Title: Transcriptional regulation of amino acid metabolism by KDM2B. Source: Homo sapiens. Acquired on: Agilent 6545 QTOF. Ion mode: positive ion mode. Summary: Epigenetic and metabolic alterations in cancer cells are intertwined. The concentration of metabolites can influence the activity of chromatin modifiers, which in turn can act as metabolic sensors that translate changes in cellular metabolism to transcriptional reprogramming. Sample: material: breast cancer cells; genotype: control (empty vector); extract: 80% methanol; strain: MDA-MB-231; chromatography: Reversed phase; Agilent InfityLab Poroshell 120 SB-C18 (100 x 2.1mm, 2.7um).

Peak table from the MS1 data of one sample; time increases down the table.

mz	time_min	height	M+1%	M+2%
237.0863	5.09	3.3e5	-	-
318.1653	5.09	2.8e5	-	-
120.0654	5.09	2.2e5	-	-
229.1543	5.09	2.1e5	-	-
316.2267	5.09	2.0e5	19	-
336.0394	5.09	1.9e5	-	-
223.1070	5.10	3.9e5	-	-
366.1652	5.10	2.0e5	-	-
162.9914	5.10	1.8e5	-	-
403.1810	5.10	1.8e5	35	-
113.0597	5.12	4.3e5	-	-
295.1641	5.15	6.0e5	17	-
165.1116	5.18	3.5e5	-	-
129.0545	5.18	2.0e5	-	-
182.1384	5.18	1.7e5	-	-
231.1696	5.19	6.7e5	-	-
204.1225	5.19	2.4e5	-	-
200.0915	5.20	6.2e5	-	-
218.1381	5.20	3.4e5	-	-
392.1477	5.20	1.6e5	21	-
234.1328	5.21	1.9e5	-	-
202.0854	5.21	1.7e5	-	-
338.2046	5.22	1.2e6	59	-
506.8036	5.22	4.6e5	46	-
428.7466	5.22	3.2e5	45	-
120.0807	5.22	2.5e5	-	-
347.1921	5.25	5.1e5	-	-
274.1757	5.28	7.9e5	13	-
270.1683	5.28	2.8e5	24	-
160.0965	5.28	1.6e5	-	-
127.0389	5.30	6.0e5	-	-
120.0654	5.30	1.9e5	-	-
229.1180	5.31	3.5e5	-	-
264.1436	5.32	2.9e5	-	-
234.0790	5.36	1.9e5	-	-
307.1314	5.37	2.9e5	-	-
150.0580	5.38	5.8e5	-	-
98.0602	5.38	1.8e5	-	-
120.0806	5.39	2.0e5	-	-
277.1175	5.40	6.6e5	-	-
190.0526	5.40	5.3e5	-	-
161.9810	5.42	2.6e5	-	-
424.2067	5.43	1.7e5	25	-
181.9867	5.44	8.6e5	-	-
166.9847	5.44	3.7e5	-	-
310.1488	5.44	3.5e5	10	5
293.1120	5.45	2.9e5	16	-
177.9802	5.45	1.8e5	-	-
272.6414	5.45	1.8e5	50	-
413.2021	5.46	4.0e5	18	-
458.2603	5.46	1.9e5	23	-
168.0075	5.46	1.7e5	-	-
152.1276	5.48	3.6e5	-	-
180.1590	5.48	3.3e5	-	-
258.6617	5.49	1.5e6	33	-
229.1542	5.49	3.0e5	-	-
332.1805	5.50	3.1e5	-	-
192.0651	5.51	1.1e6	9	-
173.0285	5.51	6.6e5	-	-
86.0604	5.52	3.2e5	-	-
270.1537	5.52	2.4e5	-	-
393.1793	5.54	9.3e5	14	-
268.1032	5.54	2.0e5	-	-
1094.4472	5.56	5.7e5	10	-
875.7559	5.56	5.5e5	-	-
1094.1915	5.56	4.9e5	82	-
340.0876	5.56	3.6e5	11	-
876.1611	5.56	3.1e5	-	-
875.3564	5.56	2.6e5	49	-
1093.9412	5.56	2.5e5	108	-
194.0072	5.56	2.3e5	-	-
328.1064	5.56	2.2e5	11	-
239.1483	5.57	1.5e6	10	-
256.1744	5.57	1.5e6	10	-
136.0616	5.57	1.4e6	-	-
324.0921	5.57	1.4e6	11	4
338.1079	5.57	5.6e5	-	-
875.9586	5.57	4.6e5	-	-
875.5564	5.57	4.6e5	16	-
284.2062	5.57	3.7e5	14	-
323.0957	5.57	3.2e5	-	-
356.1180	5.57	2.2e5	-	-
354.1029	5.57	1.9e5	-	-
120.0654	5.58	2.1e5	-	-
383.1490	5.59	3.8e5	17	-
407.7386	5.59	1.7e5	42	-
263.1416	5.61	1.2e6	-	-
178.0529	5.61	7.1e5	-	-
195.0793	5.61	2.7e5	-	-
250.1275	5.62	2.0e5	-	-
279.1368	5.63	1.1e6	10	4
293.1519	5.63	2.0e5	24	-
353.8660	5.63	2.0e5	67	-
269.0943	5.65	6.0e5	13	-
486.7502	5.65	3.0e5	48	-
478.7529	5.65	2.0e5	57	-
136.9892	5.67	8.8e5	-	-
185.9738	5.68	2.7e5	-	-
254.1015	5.70	2.3e5	-	-
295.1641	5.72	2.9e5	22	-
216.1225	5.73	2.0e5	-	-
527.1794	5.78	8.7e5	23	-
264.0931	5.78	7.4e5	29	-
232.1535	5.79	2.0e5	-	-
120.0806	5.80	4.8e5	-	-
421.2555	5.80	3.3e5	22	-
204.1225	5.80	2.8e5	-	-
157.1333	5.81	8.6e5	-	-
419.1967	5.82	5.2e5	42	-
277.1175	5.82	2.7e5	-	-
333.1554	5.84	2.9e5	-	-
190.1067	5.85	5.8e5	-	-
246.1690	5.87	6.2e5	-	-
248.0332	5.89	2.1e5	-	-
129.0908	5.91	9.0e5	-	-
160.1328	5.91	7.8e5	-	-
147.1011	5.91	1.9e5	-	-
120.0654	5.91	1.8e5	-	-
155.0700	5.91	1.7e5	-	-
217.0968	5.92	8.2e5	-	-
470.6170	5.93	3.7e5	66	-
264.1430	5.93	3.2e5	-	-
274.1274	5.93	1.7e5	15	-
302.1590	5.94	2.5e5	-	-
301.1701	5.94	1.6e5	46	-
601.3339	5.95	3.8e5	32	8
596.9820	5.97	2.1e5	89	-
265.1535	5.97	1.8e5	-	-
250.6808	5.98	2.1e5	27	-
222.0787	5.98	2.0e5	-	-
527.1793	5.99	1.2e6	24	3
264.0930	5.99	1.0e6	24	-
457.2526	5.99	3.2e5	46	-
238.0734	5.99	2.4e5	-	-
225.1226	6.02	5.5e5	-	-
143.1063	6.02	2.3e5	-	-
105.0336	6.04	1.2e6	-	-
644.3352	6.04	4.4e5	33	7
292.1749	6.08	3.4e5	-	-
264.1433	6.08	3.1e5	12	-
307.1313	6.08	1.6e5	-	-
103.0867	6.10	6.1e5	-	-
424.1714	6.10	3.0e5	24	-
533.7787	6.11	9.2e5	51	-
338.1698	6.11	5.2e5	16	-
172.0060	6.14	8.3e5	-	-
354.1750	6.14	2.6e5	15	-
247.0743	6.16	7.5e5	-	-
236.6650	6.16	1.8e5	23	-
254.1015	6.19	8.4e5	12	-
295.1642	6.19	6.5e5	19	-
329.1488	6.20	4.3e5	19	-
621.3546	6.20	2.0e5	76	-
425.7359	6.20	1.9e5	42	-
466.5188	6.22	2.6e5	-	-
466.2680	6.22	2.3e5	66	-
252.1222	6.23	2.6e5	15	-
358.1967	6.23	2.3e5	19	-
413.1413	6.23	1.9e5	16	-
245.1856	6.24	2.3e5	-	-
83.0859	6.25	2.3e5	-	-
101.0964	6.25	2.3e5	-	-
295.1280	6.26	1.3e6	15	-
314.1805	6.28	2.3e5	14	-
213.1114	6.28	1.7e5	-	-
263.1421	6.29	7.4e5	-	-
261.1264	6.29	5.7e5	-	-
279.1367	6.29	3.1e5	-	-
293.1519	6.29	1.6e5	-	-
283.1742	6.30	6.3e5	13	-
274.1638	6.30	1.9e5	-	-
248.0335	6.30	1.7e5	-	-
221.5765	6.31	3.8e5	-	-
260.1487	6.31	3.5e5	-	-
185.0805	6.31	2.3e5	-	-
328.2318	6.31	2.3e5	17	-
306.1536	6.31	1.7e5	-	-
304.1743	6.32	4.9e5	15	-
230.1379	6.32	2.1e5	-	-
614.3339	6.34	2.9e5	76	-
520.2374	6.36	2.7e5	51	-
289.1390	6.36	1.8e5	-	-
133.0793	6.37	1.6e6	5	-
409.2077	6.37	1.6e6	18	3
158.0962	6.37	4.1e5	-	-
288.1949	6.37	3.5e5	-	-
125.0388	6.38	2.3e5	-	-
1121.4051	6.38	1.8e5	-	-
117.1023	6.39	4.9e5	-	-
304.1907	6.41	1.2e6	-	-
259.1331	6.41	9.5e5	-	-
364.7017	6.41	7.7e5	39	-
216.1227	6.41	5.9e5	-	-
321.2011	6.41	5.0e5	-	-
333.0498	6.41	3.0e5	-	-
295.6676	6.41	2.0e5	34	-
256.1151	6.42	9.6e5	12	-
202.1068	6.42	7.3e5	-	-
104.0708	6.42	6.7e5	-	-
349.1935	6.42	3.6e5	42	-
